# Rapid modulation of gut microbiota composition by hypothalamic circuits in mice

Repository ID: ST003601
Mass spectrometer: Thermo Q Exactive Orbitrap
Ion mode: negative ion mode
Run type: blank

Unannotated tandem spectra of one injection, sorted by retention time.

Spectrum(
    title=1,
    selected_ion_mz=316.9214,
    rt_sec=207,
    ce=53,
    mz=np.array([61.9883, 82.0871, 91.9921, 92.9617, 101.8596, 106.1232, 149.0709, 213.2211]),
    I=np.array([999, 116, 294, 100, 94, 95, 142, 117])
)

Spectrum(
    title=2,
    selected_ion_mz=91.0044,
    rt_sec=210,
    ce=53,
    mz=np.array([75.6917, 76.9361]),
    I=np.array([999, 944])
)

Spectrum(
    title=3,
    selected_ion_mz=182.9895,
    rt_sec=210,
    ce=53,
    mz=np.array([68.9959, 112.9870]),
    I=np.array([999, 253])
)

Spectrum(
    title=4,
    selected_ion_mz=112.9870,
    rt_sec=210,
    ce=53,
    mz=np.array([68.9958, 112.9873]),
    I=np.array([999, 38])
)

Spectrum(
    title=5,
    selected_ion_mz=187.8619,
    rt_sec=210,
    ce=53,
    mz=np.array([61.9884, 141.8694, 159.8798, 167.9850]),
    I=np.array([999, 229, 156, 68])
)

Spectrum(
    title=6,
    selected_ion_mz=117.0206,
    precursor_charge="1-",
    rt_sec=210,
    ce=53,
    mz=np.array([73.0299, 99.9270, 117.0209]),
    I=np.array([835, 999, 489])
)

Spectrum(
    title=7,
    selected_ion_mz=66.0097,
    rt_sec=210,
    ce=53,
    mz=np.array([51.1518, 66.0098]),
    I=np.array([13, 999])
)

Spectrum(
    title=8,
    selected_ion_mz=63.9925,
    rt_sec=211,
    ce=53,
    mz=np.array([56.4358, 59.3769, 60.5491, 61.5943, 63.9927]),
    I=np.array([14, 13, 15, 13, 999])
)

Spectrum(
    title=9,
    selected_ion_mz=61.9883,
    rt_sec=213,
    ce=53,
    mz=np.array([61.9883]),
    I=np.array([999])
)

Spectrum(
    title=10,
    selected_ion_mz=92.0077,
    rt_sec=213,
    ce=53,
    mz=np.array([72.3884, 72.4031, 82.7003]),
    I=np.array([892, 999, 794])
)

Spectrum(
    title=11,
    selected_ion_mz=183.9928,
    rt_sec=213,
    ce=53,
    mz=np.array([67.9190, 68.9958, 69.9992, 85.0821, 91.9922, 112.9870, 113.9902]),
    I=np.array([30, 999, 411, 37, 59, 91, 143])
)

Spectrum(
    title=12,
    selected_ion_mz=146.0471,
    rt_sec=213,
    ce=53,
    mz=np.array([57.4012, 57.7327, 58.3149, 59.4149, 61.9882, 84.8182, 95.1772]),
    I=np.array([159, 175, 165, 171, 999, 196, 171])
)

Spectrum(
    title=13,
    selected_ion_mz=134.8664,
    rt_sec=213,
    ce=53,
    mz=np.array([65.0146, 66.0097, 91.9903, 92.0263, 99.9268, 134.8668]),
    I=np.array([221, 130, 123, 406, 427, 999])
)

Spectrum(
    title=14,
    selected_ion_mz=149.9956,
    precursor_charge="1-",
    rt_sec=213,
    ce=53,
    mz=np.array([53.2884, 64.4150, 68.4729, 72.3609, 83.8326, 85.7375, 90.3386, 91.9911, 93.7387, 99.4692]),
    I=np.array([483, 647, 710, 596, 641, 640, 727, 999, 728, 679])
)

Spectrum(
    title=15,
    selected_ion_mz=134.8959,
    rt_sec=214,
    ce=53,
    mz=np.array([63.9241, 65.0148, 91.9926, 92.0265, 97.0724, 98.9572, 99.9271, 122.9294, 125.8534, 134.8963]),
    I=np.array([196, 288, 283, 523, 205, 186, 657, 178, 176, 999])
)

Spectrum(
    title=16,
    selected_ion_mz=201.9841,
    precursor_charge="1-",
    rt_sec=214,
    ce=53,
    mz=np.array([52.9469, 61.9883, 91.9929, 95.9100]),
    I=np.array([64, 999, 94, 66])
)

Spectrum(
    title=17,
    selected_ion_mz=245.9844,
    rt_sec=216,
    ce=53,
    mz=np.array([61.9883, 68.9959, 91.9900]),
    I=np.array([999, 15, 13])
)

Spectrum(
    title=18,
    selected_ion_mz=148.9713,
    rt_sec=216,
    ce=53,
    mz=np.array([51.9500, 52.0790, 61.9884, 63.9926, 91.9882, 91.9932, 137.0538]),
    I=np.array([222, 197, 690, 999, 259, 292, 265])
)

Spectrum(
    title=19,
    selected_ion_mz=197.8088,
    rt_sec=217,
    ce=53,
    mz=np.array([61.9887, 91.9924, 162.8408, 186.0583]),
    I=np.array([423, 544, 999, 340])
)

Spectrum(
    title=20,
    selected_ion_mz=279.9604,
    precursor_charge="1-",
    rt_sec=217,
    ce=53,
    mz=np.array([61.9882, 62.0315, 132.0534]),
    I=np.array([999, 107, 147])
)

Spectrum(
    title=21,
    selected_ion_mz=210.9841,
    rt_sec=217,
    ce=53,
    mz=np.array([54.0944, 59.3904, 60.1535, 92.7690, 102.5692, 142.2664, 153.7137, 154.4394]),
    I=np.array([740, 741, 778, 862, 999, 867, 822, 826])
)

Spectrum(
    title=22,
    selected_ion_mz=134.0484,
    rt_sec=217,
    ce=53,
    mz=np.array([91.9926, 94.1229, 118.9001, 134.0485]),
    I=np.array([792, 529, 565, 999])
)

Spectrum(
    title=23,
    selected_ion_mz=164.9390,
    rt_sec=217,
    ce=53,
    mz=np.array([61.9882, 101.9616, 109.1815, 121.1152, 131.6214]),
    I=np.array([999, 206, 190, 174, 177])
)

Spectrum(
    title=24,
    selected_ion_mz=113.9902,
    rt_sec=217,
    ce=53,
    mz=np.array([69.9990, 88.8784, 91.6546, 96.6653, 101.4929, 110.2819]),
    I=np.array([996, 849, 999, 846, 926, 959])
)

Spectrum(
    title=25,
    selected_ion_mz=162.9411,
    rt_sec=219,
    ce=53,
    mz=np.array([61.9051, 61.9883, 114.8375]),
    I=np.array([15, 999, 19])
)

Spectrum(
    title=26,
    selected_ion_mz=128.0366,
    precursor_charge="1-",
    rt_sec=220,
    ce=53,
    mz=np.array([56.1918, 58.2849, 86.6852, 128.0368]),
    I=np.array([108, 103, 116, 999])
)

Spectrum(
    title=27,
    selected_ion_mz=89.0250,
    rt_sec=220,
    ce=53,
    mz=np.array([50.2221, 52.4338, 56.9321, 59.6754, 60.3444, 72.6056, 73.2776, 89.0252]),
    I=np.array([101, 87, 93, 89, 109, 113, 103, 999])
)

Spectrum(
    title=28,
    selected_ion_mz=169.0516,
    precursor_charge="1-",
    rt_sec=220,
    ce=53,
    mz=np.array([50.1469, 51.2713, 62.1424, 85.0299, 140.3548]),
    I=np.array([696, 786, 721, 956, 999])
)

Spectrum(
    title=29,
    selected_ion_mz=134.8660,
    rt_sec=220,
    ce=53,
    mz=np.array([65.0146, 92.0264, 99.9268, 120.0670, 130.0444, 134.8670]),
    I=np.array([177, 196, 145, 81, 62, 999])
)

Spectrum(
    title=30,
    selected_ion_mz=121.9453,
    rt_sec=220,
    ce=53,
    mz=np.array([59.9514, 61.9883, 66.9830, 91.9926, 93.0702, 100.0954]),
    I=np.array([41, 999, 47, 60, 51, 47])
)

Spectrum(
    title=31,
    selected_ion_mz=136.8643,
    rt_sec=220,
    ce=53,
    mz=np.array([56.1508, 65.9987, 67.3948, 93.0462, 94.7552, 136.8641]),
    I=np.array([172, 246, 183, 202, 205, 999])
)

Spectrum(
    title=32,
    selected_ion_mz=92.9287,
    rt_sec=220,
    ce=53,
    mz=np.array([64.0068, 65.0145, 65.9986, 92.9287]),
    I=np.array([338, 999, 383, 505])
)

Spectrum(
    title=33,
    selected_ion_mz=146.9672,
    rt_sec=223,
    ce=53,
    mz=np.array([61.9884]),
    I=np.array([999])
)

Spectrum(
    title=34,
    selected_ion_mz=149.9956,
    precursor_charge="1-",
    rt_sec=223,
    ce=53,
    mz=np.array([91.9926, 106.0061, 119.9519, 149.9955]),
    I=np.array([168, 350, 127, 999])
)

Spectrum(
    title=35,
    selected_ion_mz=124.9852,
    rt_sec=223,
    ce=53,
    mz=np.array([61.9884, 87.0029, 88.8850, 91.9909, 92.9725, 96.9609, 102.8849]),
    I=np.array([999, 28, 26, 45, 33, 81, 32])
)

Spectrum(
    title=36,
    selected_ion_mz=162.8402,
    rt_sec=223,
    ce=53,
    mz=np.array([60.9154, 61.9883, 94.9354, 162.8410]),
    I=np.array([34, 999, 29, 140])
)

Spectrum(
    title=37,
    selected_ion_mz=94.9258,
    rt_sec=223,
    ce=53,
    mz=np.array([59.9040, 64.0002, 91.9891, 94.9262]),
    I=np.array([334, 377, 344, 999])
)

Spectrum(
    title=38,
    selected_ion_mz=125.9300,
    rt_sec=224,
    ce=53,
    mz=np.array([65.9987, 91.9916, 121.9461, 125.9300]),
    I=np.array([609, 999, 462, 884])
)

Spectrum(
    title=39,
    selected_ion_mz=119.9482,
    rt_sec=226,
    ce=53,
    mz=np.array([52.4160, 61.9883, 62.2072, 67.5951, 100.6562]),
    I=np.array([11, 999, 13, 12, 12])
)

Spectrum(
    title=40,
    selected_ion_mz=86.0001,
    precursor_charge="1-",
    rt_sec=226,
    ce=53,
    mz=np.array([51.0492, 52.4608, 53.7556, 60.1966, 83.1351, 86.0002]),
    I=np.array([48, 49, 48, 61, 50, 999])
)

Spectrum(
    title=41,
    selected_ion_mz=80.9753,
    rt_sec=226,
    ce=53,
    mz=np.array([80.9176]),
    I=np.array([999])
)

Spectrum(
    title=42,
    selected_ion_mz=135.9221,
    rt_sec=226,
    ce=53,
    mz=np.array([54.9847, 61.9883, 65.0146, 100.9052, 106.9148]),
    I=np.array([57, 999, 84, 69, 63])
)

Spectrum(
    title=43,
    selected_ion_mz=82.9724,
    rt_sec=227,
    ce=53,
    mz=np.array([57.8293, 60.5362, 79.8868]),
    I=np.array([999, 885, 942])
)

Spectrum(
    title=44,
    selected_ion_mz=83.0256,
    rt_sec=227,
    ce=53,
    mz=np.array([50.3015, 51.1918, 57.1835, 58.8122, 64.8705, 83.0257]),
    I=np.array([95, 95, 92, 105, 99, 999])
)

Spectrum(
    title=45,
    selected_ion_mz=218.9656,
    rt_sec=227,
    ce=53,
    mz=np.array([68.9958, 91.9924, 112.9874, 136.0778, 171.0480, 191.1761]),
    I=np.array([999, 373, 290, 188, 177, 171])
)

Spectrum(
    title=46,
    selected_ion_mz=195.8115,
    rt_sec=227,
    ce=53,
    mz=np.array([82.0326, 91.9887, 99.0104, 118.1492, 149.0154, 149.0894, 159.8919, 160.8439]),
    I=np.array([466, 539, 574, 545, 452, 441, 509, 999])
)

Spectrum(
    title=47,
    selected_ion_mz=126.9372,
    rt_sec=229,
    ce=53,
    mz=np.array([53.9784, 56.2884, 80.4969, 82.9465]),
    I=np.array([89, 94, 122, 999])
)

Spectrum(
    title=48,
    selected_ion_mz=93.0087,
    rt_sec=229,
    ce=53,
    mz=np.array([64.0068, 65.0146, 65.9987, 93.0104]),
    I=np.array([420, 778, 257, 999])
)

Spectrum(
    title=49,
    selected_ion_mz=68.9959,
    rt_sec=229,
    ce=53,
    mz=np.array([53.9455, 57.7844]),
    I=np.array([999, 885])
)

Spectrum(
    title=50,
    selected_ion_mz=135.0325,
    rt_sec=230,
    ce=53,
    mz=np.array([59.9440, 65.0146, 66.8813, 91.9918, 92.0263, 99.9272, 115.8545, 135.0327]),
    I=np.array([182, 406, 226, 318, 999, 390, 207, 816])
)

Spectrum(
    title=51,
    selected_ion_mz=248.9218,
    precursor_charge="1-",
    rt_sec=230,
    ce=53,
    mz=np.array([50.1920, 51.3843, 54.1251, 55.2759, 61.8464, 61.9883, 86.7363, 99.9271, 209.8055]),
    I=np.array([280, 324, 346, 328, 314, 437, 312, 999, 367])
)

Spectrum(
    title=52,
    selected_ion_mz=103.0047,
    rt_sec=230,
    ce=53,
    mz=np.array([56.8224, 59.0138, 61.0188, 61.9886, 68.8432, 86.7561]),
    I=np.array([211, 999, 217, 411, 239, 232])
)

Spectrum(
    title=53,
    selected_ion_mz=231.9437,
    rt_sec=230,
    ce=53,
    mz=np.array([61.9883, 63.0431, 91.9925, 99.0120, 99.9268]),
    I=np.array([999, 70, 239, 86, 225])
)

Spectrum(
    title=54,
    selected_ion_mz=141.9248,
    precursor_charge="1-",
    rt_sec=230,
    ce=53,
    mz=np.array([89.9730, 91.9888, 99.9273, 109.9354]),
    I=np.array([250, 276, 999, 566])
)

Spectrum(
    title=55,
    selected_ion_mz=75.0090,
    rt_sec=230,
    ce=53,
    mz=np.array([59.5100, 75.0091]),
    I=np.array([263, 999])
)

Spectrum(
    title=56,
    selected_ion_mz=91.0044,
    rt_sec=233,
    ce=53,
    mz=np.array([51.3879, 53.3758, 56.7253, 84.9697, 85.0340]),
    I=np.array([765, 747, 784, 999, 974])
)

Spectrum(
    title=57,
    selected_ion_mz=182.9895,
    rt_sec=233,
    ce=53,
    mz=np.array([68.9958, 112.9871]),
    I=np.array([999, 261])
)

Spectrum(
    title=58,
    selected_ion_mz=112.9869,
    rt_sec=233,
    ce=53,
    mz=np.array([68.9959, 112.9870]),
    I=np.array([999, 39])
)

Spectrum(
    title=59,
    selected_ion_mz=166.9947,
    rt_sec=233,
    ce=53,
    mz=np.array([60.0581, 68.9959, 91.9934, 115.8511]),
    I=np.array([208, 999, 359, 261])
)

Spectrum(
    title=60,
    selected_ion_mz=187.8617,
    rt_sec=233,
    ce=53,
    mz=np.array([61.9883, 91.9919, 141.8697, 149.0019, 159.8797]),
    I=np.array([999, 376, 907, 209, 291])
)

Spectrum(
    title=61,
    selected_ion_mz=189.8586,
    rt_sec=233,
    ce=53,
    mz=np.array([52.2922, 54.8442, 61.4937, 61.9884, 63.2940, 91.9905, 106.8062, 145.7702, 161.8771]),
    I=np.array([195, 186, 188, 999, 209, 472, 328, 290, 420])
)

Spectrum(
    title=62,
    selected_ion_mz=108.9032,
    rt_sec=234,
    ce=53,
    mz=np.array([53.0673, 68.0827, 89.8963, 91.9896]),
    I=np.array([681, 705, 751, 999])
)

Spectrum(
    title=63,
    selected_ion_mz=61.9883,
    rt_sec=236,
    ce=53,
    mz=np.array([61.9883]),
    I=np.array([999])
)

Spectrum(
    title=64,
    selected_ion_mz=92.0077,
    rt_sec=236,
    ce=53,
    mz=np.array([76.2097, 81.4764]),
    I=np.array([999, 927])
)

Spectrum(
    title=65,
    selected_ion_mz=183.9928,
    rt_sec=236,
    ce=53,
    mz=np.array([68.9958, 69.9992, 91.9900, 112.9871, 113.9901]),
    I=np.array([999, 497, 37, 90, 178])
)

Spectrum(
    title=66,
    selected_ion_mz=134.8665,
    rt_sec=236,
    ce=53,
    mz=np.array([57.9756, 65.0148, 92.0266, 99.9271, 134.8667]),
    I=np.array([66, 203, 336, 202, 999])
)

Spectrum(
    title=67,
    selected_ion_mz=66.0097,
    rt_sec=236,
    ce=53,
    mz=np.array([54.5711, 57.1288, 60.5763, 66.0098]),
    I=np.array([17, 15, 13, 999])
)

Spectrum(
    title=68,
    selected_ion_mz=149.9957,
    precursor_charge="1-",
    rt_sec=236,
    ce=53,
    mz=np.array([80.7258, 82.5116, 91.9908, 101.0618, 105.5932, 114.5157]),
    I=np.array([528, 515, 999, 583, 573, 559])
)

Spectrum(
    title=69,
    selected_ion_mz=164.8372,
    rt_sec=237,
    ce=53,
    mz=np.array([58.0393, 61.9883, 91.9936, 144.1608, 155.1480]),
    I=np.array([292, 999, 523, 337, 378])
)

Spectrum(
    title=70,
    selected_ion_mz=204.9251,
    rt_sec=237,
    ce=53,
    mz=np.array([52.9749, 61.9884, 91.9886, 91.9934, 103.0589, 112.8869, 119.1516, 184.8098, 196.9332]),
    I=np.array([100, 999, 175, 172, 119, 135, 129, 133, 158])
)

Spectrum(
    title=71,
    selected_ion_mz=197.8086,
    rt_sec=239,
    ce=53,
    mz=np.array([52.0522, 61.9883, 67.8580, 92.4159, 98.7006, 162.8408, 179.4533]),
    I=np.array([287, 999, 342, 351, 366, 832, 369])
)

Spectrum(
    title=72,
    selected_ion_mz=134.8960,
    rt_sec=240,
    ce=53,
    mz=np.array([58.9753, 61.0420, 65.0148, 91.9926, 92.0265, 99.9271, 134.8968]),
    I=np.array([283, 303, 766, 429, 999, 653, 753])
)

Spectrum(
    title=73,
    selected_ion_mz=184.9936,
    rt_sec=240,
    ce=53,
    mz=np.array([68.9959, 69.9920, 91.9904]),
    I=np.array([999, 165, 644])
)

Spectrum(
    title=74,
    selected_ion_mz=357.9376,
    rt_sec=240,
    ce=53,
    mz=np.array([61.9885, 91.9893, 139.1510, 144.8146, 236.9603, 283.1470]),
    I=np.array([999, 216, 113, 117, 131, 142])
)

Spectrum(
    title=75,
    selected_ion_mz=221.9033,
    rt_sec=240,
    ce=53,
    mz=np.array([53.2728, 79.7468, 84.5930, 92.4459, 93.5014, 118.9004, 121.0203, 142.2859, 169.8120]),
    I=np.array([748, 809, 771, 787, 839, 817, 839, 785, 999])
)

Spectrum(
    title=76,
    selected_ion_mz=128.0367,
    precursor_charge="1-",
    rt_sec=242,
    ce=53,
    mz=np.array([51.0186, 63.3291, 73.0163, 115.4867, 128.0367]),
    I=np.array([102, 113, 129, 150, 999])
)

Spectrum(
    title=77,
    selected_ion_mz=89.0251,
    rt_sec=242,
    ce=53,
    mz=np.array([57.6967, 60.9934, 65.4594, 70.4751, 76.9633, 89.0252]),
    I=np.array([98, 88, 89, 91, 98, 999])
)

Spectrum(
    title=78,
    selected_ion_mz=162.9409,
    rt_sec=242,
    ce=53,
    mz=np.array([61.9883, 68.0249, 71.8821, 91.9907, 118.9939]),
    I=np.array([999, 26, 25, 53, 29])
)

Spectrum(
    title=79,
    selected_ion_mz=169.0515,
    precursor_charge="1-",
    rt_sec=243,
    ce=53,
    mz=np.array([72.9111, 83.0145, 85.0302, 117.0958]),
    I=np.array([424, 999, 578, 455])
)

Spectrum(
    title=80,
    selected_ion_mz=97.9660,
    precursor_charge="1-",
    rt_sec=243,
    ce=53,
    mz=np.array([51.8930, 61.9885, 63.9417, 73.3792, 75.6970]),
    I=np.array([238, 999, 251, 322, 288])
)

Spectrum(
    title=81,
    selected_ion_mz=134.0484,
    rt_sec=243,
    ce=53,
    mz=np.array([51.3380, 57.6352, 58.0461, 59.2579, 67.3758, 70.3239, 70.6065, 74.8261, 107.0378, 134.0486]),
    I=np.array([403, 437, 414, 368, 457, 388, 385, 379, 516, 999])
)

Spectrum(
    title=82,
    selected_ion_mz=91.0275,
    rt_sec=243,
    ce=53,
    mz=np.array([52.4308, 61.5778, 65.3765]),
    I=np.array([995, 999, 865])
)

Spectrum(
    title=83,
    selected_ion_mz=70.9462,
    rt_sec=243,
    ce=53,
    mz=np.array([50.5893, 53.0031, 56.4491, 57.7893, 60.1094, 63.8289]),
    I=np.array([790, 999, 959, 787, 803, 833])
)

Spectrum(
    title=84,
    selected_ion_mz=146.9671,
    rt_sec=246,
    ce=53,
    mz=np.array([61.9883]),
    I=np.array([999])
)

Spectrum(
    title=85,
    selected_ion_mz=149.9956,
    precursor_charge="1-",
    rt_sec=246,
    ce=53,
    mz=np.array([59.1386, 63.1599, 63.6662, 106.0060, 138.3646, 149.9956]),
    I=np.array([163, 158, 151, 444, 186, 999])
)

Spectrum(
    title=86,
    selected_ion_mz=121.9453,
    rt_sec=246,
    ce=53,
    mz=np.array([61.9883, 64.9006, 91.9903, 104.1342]),
    I=np.array([999, 33, 41, 34])
)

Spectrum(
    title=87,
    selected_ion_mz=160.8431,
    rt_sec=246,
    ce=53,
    mz=np.array([50.2051, 56.9985, 97.2553, 160.8438]),
    I=np.array([153, 167, 211, 999])
)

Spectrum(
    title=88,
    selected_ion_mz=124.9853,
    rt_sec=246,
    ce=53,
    mz=np.array([53.9120, 61.9883, 91.9901, 96.9608]),
    I=np.array([30, 999, 43, 59])
)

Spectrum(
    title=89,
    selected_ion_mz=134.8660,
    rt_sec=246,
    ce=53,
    mz=np.array([57.9584, 58.0495, 60.9533, 65.0146, 65.9985, 92.0266, 99.9272, 134.8667]),
    I=np.array([74, 68, 64, 123, 81, 241, 238, 999])
)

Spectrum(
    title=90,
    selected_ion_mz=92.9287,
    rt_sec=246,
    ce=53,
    mz=np.array([64.0069, 65.0146, 65.9985, 92.9289]),
    I=np.array([259, 686, 562, 999])
)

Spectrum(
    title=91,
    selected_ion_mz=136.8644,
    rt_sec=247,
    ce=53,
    mz=np.array([65.9987, 91.9905, 99.9268, 136.8644]),
    I=np.array([223, 245, 251, 999])
)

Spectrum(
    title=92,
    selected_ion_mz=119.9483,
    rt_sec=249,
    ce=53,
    mz=np.array([51.7430, 61.4969, 61.9884, 63.8610, 73.4983, 87.4204, 89.3966, 90.2879]),
    I=np.array([10, 11, 999, 10, 11, 12, 12, 11])
)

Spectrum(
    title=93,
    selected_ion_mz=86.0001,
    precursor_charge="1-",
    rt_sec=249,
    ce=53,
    mz=np.array([65.8032, 86.0001]),
    I=np.array([45, 999])
)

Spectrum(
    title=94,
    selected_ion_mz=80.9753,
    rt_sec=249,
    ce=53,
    mz=np.array([50.7417, 60.1661, 61.5687, 68.6524, 71.2399]),
    I=np.array([863, 999, 862, 845, 995])
)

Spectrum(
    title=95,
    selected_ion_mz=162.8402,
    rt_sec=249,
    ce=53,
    mz=np.array([52.9862, 61.9883, 91.9915, 162.8404]),
    I=np.array([29, 999, 39, 127])
)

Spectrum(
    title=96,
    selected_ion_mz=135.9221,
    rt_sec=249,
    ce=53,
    mz=np.array([60.0572, 61.0215, 61.9883, 91.9902]),
    I=np.array([56, 52, 999, 98])
)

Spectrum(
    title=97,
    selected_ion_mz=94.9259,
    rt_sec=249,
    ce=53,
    mz=np.array([58.9346, 60.6746, 66.8228, 79.9579, 80.5684, 86.7468, 94.9262]),
    I=np.array([619, 736, 584, 905, 664, 679, 999])
)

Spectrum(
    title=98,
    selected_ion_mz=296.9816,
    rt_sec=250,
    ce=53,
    mz=np.array([61.9762, 68.9959, 97.9493, 119.0517, 218.1643]),
    I=np.array([221, 999, 226, 492, 264])
)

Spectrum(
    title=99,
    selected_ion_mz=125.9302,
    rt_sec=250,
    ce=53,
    mz=np.array([51.1518, 65.9985, 87.8928, 101.5012, 118.1794, 125.9303]),
    I=np.array([317, 443, 405, 425, 379, 999])
)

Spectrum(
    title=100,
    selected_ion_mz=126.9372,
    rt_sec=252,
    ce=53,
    mz=np.array([52.5866, 53.7459, 58.7829, 61.2135, 78.0395, 82.9466, 100.4466, 102.3550, 123.3964]),
    I=np.array([101, 77, 86, 94, 104, 999, 122, 105, 108])
)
